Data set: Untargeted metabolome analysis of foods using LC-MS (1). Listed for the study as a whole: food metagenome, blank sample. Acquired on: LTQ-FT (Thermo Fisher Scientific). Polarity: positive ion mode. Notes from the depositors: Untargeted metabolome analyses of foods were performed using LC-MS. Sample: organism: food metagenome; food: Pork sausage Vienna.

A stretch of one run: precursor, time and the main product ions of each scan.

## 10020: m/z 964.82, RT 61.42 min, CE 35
542.3130 = 31 / 555.1827 = 46 / 754.1030 = 33 / 768.9401 = 34 / 849.2842 = 86
899.9875 = 37 / 946.3962 = 100

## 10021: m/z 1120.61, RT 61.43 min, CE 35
772.0919 = 40 / 890.3618 = 100 / 990.0619 = 22 / 1006.8218 = 50 / 1027.0625 = 50
1043.1664 = 86 / 1048.1943 = 54 / 1072.3326 = 27 / 1084.0885 = 23 / 1085.3604 = 66
1103.5112 = 91

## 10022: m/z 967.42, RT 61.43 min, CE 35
326.9533 = 5 / 507.2927 = 33 / 631.8940 = 5 / 666.0469 = 34 / 704.3276 = 47
773.0745 = 18 / 811.1883 = 11 / 826.9109 = 17 / 907.3117 = 21 / 934.4056 = 100
938.9053 = 5 / 949.5109 = 11 / 952.9321 = 3

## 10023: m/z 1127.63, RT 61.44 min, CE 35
820.3966 = 16 / 836.7174 = 100 / 910.5653 = 15 / 1029.5197 = 96 / 1046.0342 = 89
1093.8174 = 14

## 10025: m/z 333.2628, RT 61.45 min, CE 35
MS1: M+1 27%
231.2364 = 3 / 279.2646 = 8 / 287.0390 = 3 / 297.2809 = 100 / 315.1943 = 34

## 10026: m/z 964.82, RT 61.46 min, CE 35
260.0210 = 13 / 442.1402 = 10 / 533.5324 = 23 / 674.6249 = 7 / 720.1961 = 18
803.4324 = 44 / 805.4453 = 49 / 834.8995 = 28 / 846.5742 = 18 / 875.8140 = 60
876.7324 = 52 / 881.0723 = 100 / 920.2733 = 8 / 945.1743 = 15 / 946.2507 = 24

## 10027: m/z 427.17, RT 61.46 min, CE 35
175.1277 = 8 / 178.1790 = 5 / 184.9772 = 6 / 188.0543 = 5 / 225.1697 = 5
245.0235 = 4 / 253.1147 = 5 / 268.9616 = 10 / 273.1711 = 8 / 275.2199 = 5
283.1927 = 6 / 289.2775 = 6 / 295.9246 = 4 / 297.1534 = 11 / 305.2860 = 8
311.9851 = 6 / 313.0994 = 7 / 315.0384 = 17 / 319.0591 = 5 / 327.0594 = 17
333.2509 = 6 / 339.3193 = 14 / 353.1851 = 18 / 355.2484 = 4 / 368.2365 = 14
370.4574 = 6 / 381.2302 = 9 / 383.2567 = 4 / 386.3224 = 12 / 387.6537 = 6
391.1388 = 11 / 395.2917 = 5 / 408.3822 = 27 / 409.3441 = 100 / 410.4375 = 7
412.2530 = 53

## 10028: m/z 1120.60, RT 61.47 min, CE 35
787.3423 = 45 / 878.2676 = 50 / 879.1364 = 21 / 913.3081 = 22 / 979.6052 = 33
995.4695 = 34 / 1022.3577 = 83 / 1039.2498 = 28 / 1053.5293 = 22 / 1074.5881 = 28
1102.3362 = 100

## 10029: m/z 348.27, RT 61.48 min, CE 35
110.9260 = 2 / 132.0362 = 4 / 135.8717 = 8 / 155.1564 = 25 / 163.9502 = 5
172.8788 = 100 / 195.2165 = 22 / 196.9136 = 3 / 212.9025 = 35 / 277.1191 = 13
285.2643 = 5 / 288.1903 = 4 / 295.2250 = 54 / 299.1794 = 6 / 312.8271 = 37
319.2322 = 2 / 330.2190 = 16 / 330.9993 = 37

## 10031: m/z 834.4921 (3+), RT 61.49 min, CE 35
605.5780 = 8 / 654.9009 = 14 / 655.5483 = 12 / 701.4499 = 5 / 729.2924 = 6
738.9285 = 21 / 743.4202 = 8 / 757.5307 = 14 / 758.6672 = 5 / 760.0159 = 7
771.9561 = 21 / 776.7300 = 96 / 809.7418 = 100 / 816.4343 = 12 / 873.2596 = 19
929.5038 = 9 / 930.4194 = 6 / 986.0375 = 12 / 986.7574 = 9 / 1014.6929 = 7
1107.9218 = 60 / 1114.7150 = 10 / 1157.4248 = 10 / 1164.1997 = 43 / 1164.8059 = 42
1165.4634 = 9 / 1193.7712 = 17 / 1194.6655 = 6 / 1308.8878 = 6 / 1812.7970 = 11
1887.1498 = 5 / 1927.2854 = 15 / 1954.8861 = 8 / 1966.2875 = 86 / 1972.9703 = 11
1997.7845 = 20

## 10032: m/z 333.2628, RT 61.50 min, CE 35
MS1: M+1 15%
279.2150 = 7 / 297.2578 = 100 / 315.2408 = 40

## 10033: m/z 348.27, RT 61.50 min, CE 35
139.0362 = 2 / 155.0406 = 16 / 172.9470 = 100 / 174.8043 = 2 / 187.1216 = 3
192.0149 = 8 / 195.0101 = 5 / 201.0414 = 5 / 212.9146 = 58 / 248.0460 = 6
249.0718 = 2 / 268.8733 = 2 / 270.3347 = 5 / 271.0671 = 2 / 291.1335 = 4
295.0908 = 48 / 299.2090 = 7 / 303.0766 = 5 / 306.7128 = 5 / 311.1716 = 5
312.3080 = 16 / 313.1028 = 39 / 316.1962 = 6 / 319.8253 = 7 / 330.1516 = 27
330.8719 = 17 / 332.3357 = 2

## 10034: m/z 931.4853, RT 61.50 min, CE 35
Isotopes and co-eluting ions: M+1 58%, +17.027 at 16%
255.9533 = 71 / 279.9781 = 42 / 317.3773 = 17 / 479.4963 = 85 / 485.9879 = 69
668.4299 = 45 / 671.1714 = 100 / 709.5380 = 87 / 836.3146 = 81 / 893.5065 = 32
894.9665 = 74 / 911.1871 = 63

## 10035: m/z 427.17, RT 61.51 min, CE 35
142.0368 = 5 / 177.1457 = 9 / 193.1210 = 6 / 203.9695 = 5 / 225.1128 = 10
255.0829 = 8 / 263.1805 = 23 / 265.2281 = 8 / 268.7923 = 5 / 277.3381 = 7
279.1973 = 9 / 283.3321 = 10 / 289.1415 = 8 / 294.8798 = 9 / 311.2305 = 29
313.0058 = 16 / 325.3922 = 15 / 327.1249 = 34 / 333.3983 = 9 / 336.6778 = 11
339.1504 = 16 / 342.1054 = 6 / 351.1432 = 5 / 353.2584 = 9 / 355.1255 = 17
362.9783 = 14 / 367.2330 = 24 / 369.1084 = 10 / 381.2521 = 35 / 382.9470 = 12
386.1334 = 9 / 391.3931 = 21 / 397.2084 = 11 / 409.3166 = 100 / 412.3700 = 33
418.2869 = 10

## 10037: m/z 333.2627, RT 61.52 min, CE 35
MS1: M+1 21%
279.1356 = 5 / 297.2921 = 100 / 315.1456 = 37

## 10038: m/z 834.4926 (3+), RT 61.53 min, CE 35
593.8667 = 6 / 606.1043 = 6 / 644.5089 = 6 / 654.9091 = 17 / 663.5955 = 8
734.7779 = 6 / 739.0403 = 20 / 743.7399 = 5 / 753.0397 = 8 / 760.0458 = 6
764.8653 = 6 / 772.0002 = 16 / 776.8070 = 100 / 809.6548 = 63 / 810.4819 = 7
816.7523 = 17 / 873.5674 = 12 / 986.0969 = 20 / 1015.2238 = 15 / 1058.9164 = 8
1107.5865 = 11 / 1108.2037 = 23 / 1108.9026 = 11 / 1114.6555 = 5 / 1157.9292 = 25
1164.4149 = 55 / 1165.2837 = 12 / 1166.0568 = 5 / 1193.5468 = 12 / 1194.7181 = 7
1863.2229 = 14 / 1930.7657 = 10 / 1952.0724 = 20 / 1967.1672 = 14 / 1973.2854 = 5
1988.1849 = 12

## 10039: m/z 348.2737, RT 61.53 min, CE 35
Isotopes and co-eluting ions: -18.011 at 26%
136.0559 = 5 / 154.9366 = 6 / 169.9089 = 3 / 170.8921 = 5 / 172.9109 = 100
212.9771 = 42 / 256.8810 = 3 / 261.1193 = 5 / 263.2631 = 4 / 272.1807 = 4
276.9348 = 2 / 283.2914 = 3 / 285.1456 = 9 / 287.1244 = 3 / 288.2841 = 3
291.2268 = 3 / 293.3169 = 3 / 295.2744 = 88 / 299.1930 = 11 / 303.1234 = 5
307.0180 = 3 / 312.2343 = 16 / 313.1208 = 53 / 330.3006 = 32 / 331.2090 = 24
334.0165 = 7 / 339.7928 = 9

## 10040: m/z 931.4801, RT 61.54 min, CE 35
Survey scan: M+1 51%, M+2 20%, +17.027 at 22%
357.9597 = 5 / 369.1489 = 18 / 434.7428 = 5 / 531.3689 = 12 / 564.9792 = 17
573.7005 = 8 / 589.3834 = 13 / 601.1272 = 7 / 644.1470 = 24 / 667.5081 = 5
671.5242 = 12 / 682.4164 = 19 / 695.3795 = 3 / 727.3365 = 5 / 739.8653 = 19
773.4785 = 5 / 792.3238 = 11 / 820.5168 = 4 / 833.2307 = 23 / 854.1570 = 100
900.8770 = 63 / 913.5627 = 17 / 914.3561 = 10

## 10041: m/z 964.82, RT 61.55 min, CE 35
443.7641 = 15 / 731.1887 = 31 / 738.0352 = 15 / 779.3154 = 53 / 788.4125 = 7
797.2202 = 29 / 814.4567 = 42 / 833.4787 = 40 / 863.9607 = 100 / 903.5533 = 50
928.3776 = 35 / 947.5039 = 85

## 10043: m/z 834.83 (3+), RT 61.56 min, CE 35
655.0460 = 43 / 701.2409 = 5 / 739.0408 = 30 / 743.7567 = 7 / 757.5864 = 3
760.1523 = 4 / 771.9181 = 7 / 776.7857 = 100 / 800.2878 = 8 / 809.6032 = 67
816.4047 = 6 / 817.0357 = 3 / 873.2231 = 18 / 873.9929 = 4 / 929.6250 = 8
930.5103 = 4 / 986.2827 = 19 / 1014.7957 = 10 / 1019.5818 = 4 / 1058.4650 = 5
1107.3745 = 5 / 1107.9750 = 44 / 1108.9231 = 7 / 1115.0913 = 3 / 1157.6910 = 6
1164.1689 = 33 / 1164.7712 = 42 / 1165.6326 = 6 / 1193.7173 = 14 / 1194.7164 = 4
1792.7545 = 10 / 1945.4418 = 3 / 1960.4823 = 3 / 1974.9584 = 19 / 1980.2504 = 25
1992.3616 = 41

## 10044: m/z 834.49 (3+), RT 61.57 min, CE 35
626.3745 = 10 / 654.9649 = 26 / 655.7667 = 6 / 729.6347 = 10 / 733.8438 = 9
739.0038 = 8 / 743.6647 = 11 / 757.4131 = 11 / 771.6846 = 14 / 776.6428 = 100
800.1063 = 10 / 803.6435 = 10 / 809.6808 = 63 / 810.6496 = 8 / 816.2495 = 9
873.0252 = 19 / 929.7437 = 25 / 986.0435 = 26 / 986.8218 = 12 / 995.8570 = 12
1014.6198 = 13 / 1015.2853 = 9 / 1058.3545 = 8 / 1107.6252 = 36 / 1108.2321 = 25
1114.9102 = 10 / 1118.5803 = 10 / 1157.2722 = 10 / 1164.1790 = 39 / 1164.8425 = 55
1180.6521 = 6 / 1193.7568 = 14 / 1866.8019 = 15 / 1946.8322 = 13 / 1975.2897 = 8
1981.9202 = 75

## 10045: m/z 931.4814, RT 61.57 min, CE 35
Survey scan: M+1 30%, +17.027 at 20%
317.2181 = 5 / 471.0703 = 12 / 622.9548 = 10 / 641.5928 = 20 / 804.1910 = 40
887.6142 = 6 / 891.4852 = 16 / 913.3893 = 100

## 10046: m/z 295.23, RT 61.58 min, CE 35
170.8943 = 2 / 195.1581 = 2 / 241.1028 = 2 / 259.2400 = 4 / 277.1916 = 100

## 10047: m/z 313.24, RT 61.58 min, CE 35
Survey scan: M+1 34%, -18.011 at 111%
131.0662 = 3 / 194.9496 = 2 / 196.8939 = 2 / 230.8663 = 2 / 238.9739 = 2
243.1121 = 4 / 251.0231 = 3 / 253.1172 = 3 / 267.0067 = 7 / 271.2386 = 3
277.1547 = 8 / 285.1662 = 5 / 295.1587 = 100 / 296.1433 = 3 / 298.2357 = 3
299.2302 = 3

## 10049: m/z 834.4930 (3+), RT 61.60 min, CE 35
456.2595 = 5 / 605.4675 = 14 / 654.9822 = 48 / 676.7181 = 9 / 682.5380 = 6
737.8013 = 9 / 738.9279 = 42 / 740.2827 = 5 / 757.4721 = 8 / 760.3483 = 5
772.1352 = 17 / 776.8039 = 100 / 809.4380 = 83 / 810.0526 = 48 / 873.1855 = 34
874.0790 = 9 / 929.9658 = 25 / 986.2112 = 30 / 987.3557 = 7 / 1015.0644 = 12
1100.9724 = 7 / 1107.9647 = 62 / 1108.7769 = 42 / 1109.7375 = 7 / 1114.8425 = 22
1115.7732 = 5 / 1157.0187 = 8 / 1158.0571 = 10 / 1164.5083 = 88 / 1165.3787 = 26
1193.6957 = 16 / 1194.7705 = 15 / 1906.5016 = 7 / 1927.5370 = 6 / 1960.9802 = 15
1973.3792 = 13

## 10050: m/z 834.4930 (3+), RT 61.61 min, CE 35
655.0718 = 9 / 705.7976 = 8 / 738.9077 = 14 / 743.3374 = 3 / 757.5466 = 3
760.0672 = 4 / 767.4630 = 5 / 771.9034 = 6 / 774.5158 = 3 / 776.4415 = 35
777.0475 = 8 / 809.6324 = 38 / 816.5319 = 10 / 873.3452 = 12 / 929.7835 = 3
986.5056 = 13 / 995.6474 = 4 / 1014.4929 = 9 / 1015.1959 = 6 / 1058.9485 = 3
1107.7439 = 26 / 1108.5739 = 8 / 1114.9734 = 6 / 1157.3706 = 8 / 1164.4677 = 33
1193.6523 = 8 / 1852.7533 = 4 / 1883.3395 = 10 / 1897.8065 = 10 / 1903.1761 = 100
1923.2460 = 71 / 1935.5707 = 5 / 1938.2028 = 8 / 1957.9078 = 4 / 1966.5428 = 5
1998.5031 = 7

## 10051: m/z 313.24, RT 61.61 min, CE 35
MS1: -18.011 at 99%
147.1262 = 4 / 185.0027 = 3 / 258.2033 = 3 / 271.8323 = 5 / 277.1942 = 7
285.1093 = 5 / 295.2238 = 100

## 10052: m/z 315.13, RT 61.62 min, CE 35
255.1124 = 4 / 287.2082 = 4 / 297.1166 = 100

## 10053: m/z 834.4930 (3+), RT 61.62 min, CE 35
655.4615 = 14 / 656.0739 = 7 / 660.2253 = 8 / 701.4356 = 6 / 735.3613 = 5
739.4229 = 37 / 755.3740 = 8 / 758.5657 = 7 / 771.3032 = 8 / 772.7216 = 10
776.8348 = 72 / 809.8773 = 41 / 810.6960 = 16 / 816.6584 = 6 / 825.8585 = 5
887.2888 = 13 / 985.7598 = 17 / 987.4597 = 9 / 1015.0889 = 8 / 1016.8022 = 12
1108.2449 = 33 / 1114.8271 = 8 / 1120.0311 = 6 / 1158.2402 = 9 / 1164.6775 = 29
1165.3872 = 15 / 1166.3588 = 5 / 1193.4922 = 11 / 1481.2096 = 5 / 1827.1388 = 5
1844.8015 = 15 / 1931.7740 = 100 / 1937.5629 = 17 / 1972.6379 = 11 / 1990.5092 = 8
1995.6155 = 48

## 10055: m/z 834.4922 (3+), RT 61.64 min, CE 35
605.5684 = 7 / 654.8875 = 21 / 655.5269 = 17 / 677.3550 = 8 / 737.7810 = 6
739.1669 = 28 / 757.3489 = 7 / 761.5417 = 5 / 771.4019 = 11 / 772.1760 = 10
776.8008 = 100 / 809.7850 = 83 / 873.0665 = 11 / 873.9570 = 12 / 929.7180 = 8
986.1364 = 12 / 986.9565 = 13 / 1014.9897 = 16 / 1107.9922 = 52 / 1115.2939 = 13
1157.4890 = 18 / 1158.3468 = 7 / 1164.4016 = 50 / 1165.4066 = 35 / 1193.9260 = 13
1907.8534 = 5 / 1910.6917 = 6 / 1923.8358 = 53 / 1936.9828 = 6 / 1941.8053 = 42
1946.4695 = 21 / 1954.3370 = 7 / 1962.6794 = 15 / 1982.5159 = 5 / 1983.6355 = 92
1990.6604 = 70

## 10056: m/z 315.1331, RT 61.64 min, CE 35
255.1353 = 5 / 287.1959 = 3 / 297.1636 = 100

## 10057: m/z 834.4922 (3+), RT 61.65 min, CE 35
554.9462 = 9 / 639.4590 = 8 / 654.9650 = 21 / 657.6600 = 12 / 676.8576 = 16
738.9066 = 45 / 760.2305 = 12 / 772.1066 = 18 / 776.6505 = 85 / 809.7751 = 67
822.4307 = 8 / 929.8371 = 11 / 1014.7722 = 13 / 1051.5193 = 11 / 1058.3485 = 22
1107.8799 = 100 / 1109.0684 = 10 / 1114.6108 = 17 / 1157.2346 = 23 / 1164.1837 = 88
1193.5144 = 22 / 1779.8158 = 10 / 1846.6271 = 14 / 1866.1732 = 42 / 1887.6183 = 19
1900.3622 = 13 / 1907.9470 = 27 / 1908.7719 = 62 / 1918.1360 = 9 / 1930.4875 = 11
1936.2283 = 34 / 1955.2307 = 24 / 1965.2821 = 14 / 1978.8665 = 34 / 1994.3734 = 11
1996.6130 = 11

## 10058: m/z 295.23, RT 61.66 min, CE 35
259.2321 = 5 / 277.1959 = 100

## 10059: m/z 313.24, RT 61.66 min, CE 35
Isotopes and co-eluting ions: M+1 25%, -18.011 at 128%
167.0521 = 2 / 181.0817 = 3 / 183.0428 = 2 / 224.9698 = 3 / 253.0742 = 8
257.1667 = 2 / 267.1587 = 3 / 268.2219 = 2 / 271.3140 = 3 / 277.1790 = 8
281.1914 = 3 / 285.2162 = 14 / 295.1902 = 100 / 297.9669 = 2

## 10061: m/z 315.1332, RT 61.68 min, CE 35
255.0977 = 5 / 287.2562 = 3 / 297.1240 = 100

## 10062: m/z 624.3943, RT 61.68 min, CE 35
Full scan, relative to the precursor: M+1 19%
264.3077 = 38 / 282.2997 = 61 / 289.0944 = 2 / 300.3068 = 13 / 325.0792 = 2
414.1909 = 3 / 426.3832 = 13 / 427.2900 = 2 / 444.3217 = 10 / 462.4456 = 19
511.2405 = 3 / 588.5754 = 6 / 605.2935 = 2 / 606.4178 = 100 / 612.9794 = 2

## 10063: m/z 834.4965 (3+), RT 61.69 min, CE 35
654.8707 = 19 / 655.7890 = 11 / 677.0320 = 10 / 705.9796 = 6 / 729.8367 = 5
733.3043 = 4 / 739.0975 = 17 / 757.2574 = 3 / 767.3713 = 5 / 772.1749 = 9
776.8443 = 60 / 800.7037 = 5 / 809.7468 = 56 / 810.5880 = 4 / 873.1243 = 8
873.9201 = 9 / 906.9188 = 6 / 929.8530 = 5 / 930.8469 = 4 / 986.2685 = 8
987.0684 = 3 / 1014.5648 = 5 / 1015.3576 = 6 / 1107.9341 = 33 / 1108.8217 = 10
1115.2957 = 12 / 1157.7024 = 6 / 1164.4530 = 22 / 1165.2861 = 13 / 1193.3818 = 4
1195.7150 = 3 / 1872.3665 = 9 / 1957.6707 = 4 / 1976.4825 = 15 / 1978.8129 = 5
1996.5164 = 100

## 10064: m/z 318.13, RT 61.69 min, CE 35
201.0061 = 100 / 299.9305 = 5

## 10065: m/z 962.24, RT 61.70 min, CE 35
504.0192 = 34 / 648.2692 = 20 / 655.1224 = 24 / 672.3051 = 37 / 702.0004 = 21
727.5605 = 45 / 739.1440 = 14 / 770.0244 = 100 / 791.9361 = 38 / 833.0427 = 11
881.0696 = 45 / 890.4444 = 31 / 904.6365 = 33 / 943.6221 = 19

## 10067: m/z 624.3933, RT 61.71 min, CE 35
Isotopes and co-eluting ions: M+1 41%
264.2700 = 27 / 282.2993 = 42 / 300.0895 = 18 / 300.6923 = 2 / 324.9187 = 3
373.1826 = 3 / 426.4666 = 8 / 444.4130 = 9 / 462.4913 = 10 / 576.5932 = 3
588.4521 = 10 / 606.3996 = 100
